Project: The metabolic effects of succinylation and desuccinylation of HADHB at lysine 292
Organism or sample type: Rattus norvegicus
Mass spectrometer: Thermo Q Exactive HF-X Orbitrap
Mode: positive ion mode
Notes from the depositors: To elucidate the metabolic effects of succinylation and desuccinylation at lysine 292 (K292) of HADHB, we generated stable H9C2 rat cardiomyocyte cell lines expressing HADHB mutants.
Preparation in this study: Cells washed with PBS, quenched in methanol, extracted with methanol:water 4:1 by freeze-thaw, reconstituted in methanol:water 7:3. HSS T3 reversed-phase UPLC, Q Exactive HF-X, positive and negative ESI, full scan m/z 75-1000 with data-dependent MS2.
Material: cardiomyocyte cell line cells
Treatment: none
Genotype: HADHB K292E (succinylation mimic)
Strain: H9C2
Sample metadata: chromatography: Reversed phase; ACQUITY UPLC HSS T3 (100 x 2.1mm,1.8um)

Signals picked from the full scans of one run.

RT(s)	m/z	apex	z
444	139.1067	2.8e5	-
444	128.1064	2.8e5	-
445	533.3437	6.3e6	1
445	429.3177	4.5e6	1
445	489.3175	4.5e6	1
445	451.3647	2.9e6	1
445	496.4207	2.5e6	1
445	540.4510	2.2e6	1
445	407.3379	1.9e6	1
445	445.2886	1.2e6	1
445	452.3974	1.0e6	-
445	319.2848	1.0e6	-
445	482.4027	9.6e5	1
445	526.4302	9.2e5	-
445	385.2935	7.7e5	1
445	363.3094	7.7e5	-
445	438.3777	6.2e5	-
445	357.2388	4.3e5	-
445	525.3753	3.0e5	-
446	341.2652	1.2e6	-
446	284.3319	2.8e5	-
446	777.5665	2.6e5	-
447	757.5482	2.8e5	-
449	104.1153	5.4e5	-
449	966.6907	3.9e5	1
450	922.6654	7.3e5	1
451	834.6079	2.9e6	1
451	878.6349	1.4e6	1
451	899.5659	3.4e5	-
451	883.5914	2.7e5	-
452	790.5882	5.9e6	1
452	795.5373	1.3e6	1
452	811.5168	1.2e6	1
452	839.5730	6.9e5	1
452	855.5453	6.4e5	1
452	256.2639	3.3e5	-
452	793.5936	2.8e5	-
453	751.5162	2.3e6	-
453	767.4939	1.6e6	-
453	707.4824	2.7e6	1
453	723.4675	2.1e6	1
453	704.5249	6.6e5	-
453	768.4877	5.5e5	1
453	686.5402	3.9e5	-
453	78.0579	3.3e5	-
453	466.4107	2.9e5	-
454	614.4811	5.0e6	1
454	570.4594	4.1e6	1
454	663.4624	2.6e6	1
454	482.4032	2.6e6	1
454	679.4401	1.8e6	1
454	619.4409	1.4e6	1
454	591.3856	7.4e5	1
454	724.5333	4.5e5	-
454	770.5038	2.8e5	-
455	526.4303	3.9e6	1
455	438.3776	1.4e6	1
455	575.4134	1.0e6	1
455	635.4153	1.0e6	1
455	531.3858	1.0e6	1
455	547.3592	8.5e5	1
455	554.4590	2.8e5	-
455	510.4348	2.6e5	-
456	459.3068	3.1e5	-
457	83.0610	1.2e6	-
457	503.3347	5.8e5	-
457	104.0991	4.8e5	-
457	487.3604	1.2e6	1
457	443.3358	1.0e6	1
457	282.2793	6.0e5	1
458	709.4472	3.0e5	-
458	748.5911	2.7e5	-
459	399.3081	8.1e5	1
459	422.3833	3.1e5	1
460	394.3520	7.2e5	-
460	474.3491	4.5e5	1
460	83.0610	3.0e6	-
460	429.3178	7.7e5	-
460	518.3746	5.0e5	1
460	507.4391	4.7e5	1
460	104.1007	3.7e5	-
460	377.3249	3.4e5	1
460	112.0508	2.8e5	-
461	333.2996	1.4e6	1
461	350.3276	9.1e5	-
461	371.2544	5.4e5	1
461	378.3579	3.8e5	-
461	720.5518	3.2e5	-
461	766.5817	3.1e5	-
462	355.2823	1.4e6	1
462	752.5592	2.8e5	-
463	718.5843	6.7e5	-
463	445.4074	2.3e6	1
463	724.5249	4.4e5	-
465	936.6765	6.4e5	-
465	937.6914	3.9e5	1
465	897.6116	3.6e5	-
465	79.9901	3.3e5	-
465	913.5861	2.9e5	1
465	962.7355	2.6e5	1
466	892.6533	1.4e6	1
466	848.6286	2.7e6	1
466	853.5865	6.7e5	1
466	869.5621	6.3e5	1
467	804.6019	4.7e6	1
467	825.5304	1.1e6	1
467	789.6229	4.9e5	-
467	726.5627	2.8e5	-
468	765.5341	1.9e6	1
468	781.4967	1.4e6	-
468	735.5671	7.0e5	-
468	752.5658	3.4e5	-
469	716.5513	5.5e6	1
469	721.5065	2.1e6	1
469	718.5680	9.3e5	-
469	452.3955	4.7e5	1
469	672.5248	2.2e6	1
469	737.4765	1.2e6	1
469	496.4185	7.7e5	1
469	678.4881	3.6e5	1
470	693.4556	5.9e5	1
471	633.4522	3.4e5	1
471	768.5566	2.8e5	-
472	628.5005	9.4e5	1
472	649.4275	2.7e5	1
473	540.4483	1.3e6	1
473	584.4759	1.0e6	1
473	735.5771	6.4e5	-
473	605.4003	3.9e5	-
474	83.0610	2.0e6	1
474	589.4299	6.6e5	1
474	561.3748	4.3e5	1
474	517.3488	2.8e5	1
474	104.1010	2.8e5	-
474	100.0637	2.6e5	-
475	545.4049	8.9e5	1
475	457.3479	6.5e5	1
476	501.3768	1.1e6	1
479	730.5315	4.1e5	-
479	408.3673	4.6e5	1
479	391.3420	3.4e5	1
480	413.3249	5.6e5	1
481	950.6952	7.0e5	1
481	104.0990	4.0e5	-
481	955.6552	2.9e5	1
481	389.3977	2.8e5	-
482	927.6019	5.1e5	1
483	906.6733	1.4e6	1
483	911.6296	6.0e5	1
483	883.5757	8.2e5	1
483	125.0908	4.5e5	-
484	862.6402	2.9e6	1
484	867.5975	1.2e6	1
484	388.3932	8.1e5	-
484	766.5829	3.6e5	-
485	818.6242	4.2e6	1
485	823.5747	1.8e6	1
485	839.5469	1.1e6	1
485	85.0766	1.1e6	-
486	774.5972	4.0e6	1
486	779.5487	2.2e6	-
486	795.5260	1.1e6	1
486	789.6241	4.7e5	-
486	781.5578	4.5e5	-
486	735.5122	7.3e5	1
487	124.0869	5.7e6	-
487	730.5740	1.7e6	-
487	751.4889	4.3e5	1
488	761.5830	2.8e6	-
488	686.5394	3.0e5	1
488	721.5028	2.9e5	-
489	786.5949	2.8e6	-
489	85.0766	8.8e5	-
491	720.5415	3.2e5	-
499	128.1433	2.8e5	-
499	104.0989	2.7e5	-
502	124.0868	5.1e6	1
502	104.1127	7.6e5	-
502	104.1154	3.8e5	-
502	104.1165	3.5e5	-
503	964.7101	3.8e5	1
503	920.6862	6.9e5	1
503	925.6483	4.6e5	1
503	941.6184	3.4e5	1
504	881.6189	9.7e5	1
505	876.6657	1.2e6	1
505	897.5967	4.1e5	1
506	832.6359	1.2e6	1
506	837.5894	1.0e6	1
507	853.5595	4.8e5	1
507	793.5663	5.8e5	1
507	789.6117	5.6e5	1
510	744.5993	3.8e5	-
510	760.5796	3.9e6	-
513	85.0766	8.6e5	-
513	708.5129	5.6e5	-
514	722.5162	2.7e5	-
515	760.5799	4.5e6	-
515	125.0905	4.9e5	-
518	140.0818	4.7e6	-
